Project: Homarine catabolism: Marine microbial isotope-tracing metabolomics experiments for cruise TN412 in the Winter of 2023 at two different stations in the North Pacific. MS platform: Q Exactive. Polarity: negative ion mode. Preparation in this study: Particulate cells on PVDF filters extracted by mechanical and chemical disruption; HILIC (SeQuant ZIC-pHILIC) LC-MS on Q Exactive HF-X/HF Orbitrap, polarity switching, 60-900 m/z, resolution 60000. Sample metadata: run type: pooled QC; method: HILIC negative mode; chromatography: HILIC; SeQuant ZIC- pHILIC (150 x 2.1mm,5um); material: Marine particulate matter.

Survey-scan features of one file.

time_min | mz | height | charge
8.33 | 96.056 | 5.9e4 | -
8.33 | 188.093 | 2.5e4 | -
8.34 | 137.035 | 4.4e4 | -
8.34 | 198.078 | 3.2e4 | -
8.34 | 377.143 | 3.1e4 | -
8.34 | 119.060 | 3.0e4 | -
8.34 | 173.046 | 2.9e4 | -
8.34 | 211.280 | 2.6e4 | -
8.36 | 72.992 | 5.1e4 | -
8.36 | 272.019 | 4.0e4 | -
8.36 | 100.039 | 2.6e4 | -
8.37 | 144.056 | 6.1e4 | -
8.37 | 172.062 | 4.4e4 | -
8.37 | 190.073 | 4.2e4 | -
8.37 | 336.328 | 2.9e4 | -
8.39 | 120.056 | 1.6e5 | -
8.39 | 105.045 | 1.3e5 | -
8.39 | 131.035 | 1.3e5 | -
8.39 | 130.040 | 1.3e5 | -
8.39 | 121.051 | 1.3e5 | -
8.39 | 123.055 | 1.0e5 | -
8.39 | 157.051 | 9.6e4 | -
8.39 | 133.051 | 9.5e4 | -
8.39 | 134.035 | 9.5e4 | -
8.39 | 171.067 | 8.5e4 | -
8.39 | 147.067 | 8.2e4 | -
8.39 | 90.009 | 8.0e4 | -
8.39 | 118.040 | 7.7e4 | -
8.39 | 162.067 | 6.0e4 | -
8.39 | 146.072 | 5.4e4 | -
8.39 | 121.040 | 4.5e4 | -
8.39 | 87.008 | 3.9e4 | -
8.39 | 94.029 | 3.0e4 | -
8.39 | 116.024 | 2.7e4 | -
8.40 | 82.040 | 2.3e5 | -
8.40 | 145.051 | 1.9e5 | -
8.40 | 136.051 | 1.3e5 | -
8.40 | 163.062 | 1.1e5 | -
8.40 | 110.035 | 1.0e5 | -
8.40 | 148.051 | 9.7e4 | -
8.40 | 159.067 | 9.1e4 | -
8.40 | 65.997 | 8.9e4 | -
8.40 | 122.035 | 8.7e4 | -
8.40 | 107.024 | 8.1e4 | -
8.40 | 150.067 | 8.1e4 | -
8.40 | 111.055 | 8.0e4 | -
8.40 | 95.024 | 7.3e4 | -
8.40 | 124.051 | 6.7e4 | -
8.40 | 86.024 | 6.5e4 | -
8.40 | 134.071 | 6.0e4 | -
8.40 | 175.062 | 5.0e4 | -
8.40 | 108.019 | 4.8e4 | -
8.40 | 108.056 | 4.6e4 | -
8.40 | 173.083 | 4.1e4 | -
8.42 | 162.041 | 2.1e5 | -
8.42 | 273.077 | 4.8e4 | -
8.42 | 99.019 | 3.9e4 | -
8.44 | 111.019 | 5.9e4 | -
8.45 | 210.059 | 1.1e5 | -
8.45 | 189.078 | 6.5e4 | -
8.45 | 157.012 | 3.5e4 | -
8.45 | 222.970 | 3.1e4 | -
8.47 | 267.074 | 4.8e4 | -
8.47 | 227.049 | 3.6e4 | -
8.47 | 93.017 | 3.2e4 | -
8.48 | 283.630 | 3.8e4 | -
8.48 | 235.954 | 3.5e4 | -
8.48 | 96.008 | 3.2e4 | -
8.50 | 103.998 | 1.0e5 | -
8.50 | 159.029 | 1.0e5 | -
8.50 | 129.031 | 3.2e4 | -
8.50 | 96.969 | 3.1e4 | -
8.51 | 214.080 | 1.4e5 | -
8.51 | 213.013 | 4.7e4 | -
8.51 | 161.045 | 4.3e4 | -
8.51 | 165.991 | 4.1e4 | -
8.53 | 293.176 | 4.8e4 | -
8.53 | 71.013 | 4.2e4 | -
8.53 | 134.048 | 3.6e4 | -
8.54 | 150.016 | 7.1e4 | -
8.54 | 79.956 | 5.5e4 | -
8.54 | 154.087 | 3.6e4 | -
8.54 | 123.901 | 3.6e4 | -
8.56 | 166.957 | 2.6e4 | -
8.57 | 115.075 | 1.8e5 | -
8.57 | 212.874 | 3.8e4 | -
8.57 | 167.053 | 3.5e4 | -
8.57 | 211.280 | 3.0e4 | -
8.59 | 139.016 | 1.9e5 | -
8.59 | 215.010 | 2.8e4 | -
8.60 | 61.010 | 4.5e4 | -
8.60 | 312.012 | 3.3e4 | -
8.62 | 101.023 | 3.5e4 | -
8.62 | 188.092 | 2.5e4 | -
8.63 | 146.024 | 4.9e4 | -
8.63 | 203.083 | 3.3e4 | -
8.65 | 214.081 | 1.3e5 | -
8.65 | 109.005 | 7.0e4 | -
8.65 | 148.112 | 3.2e4 | -
8.67 | 139.016 | 2.4e5 | -
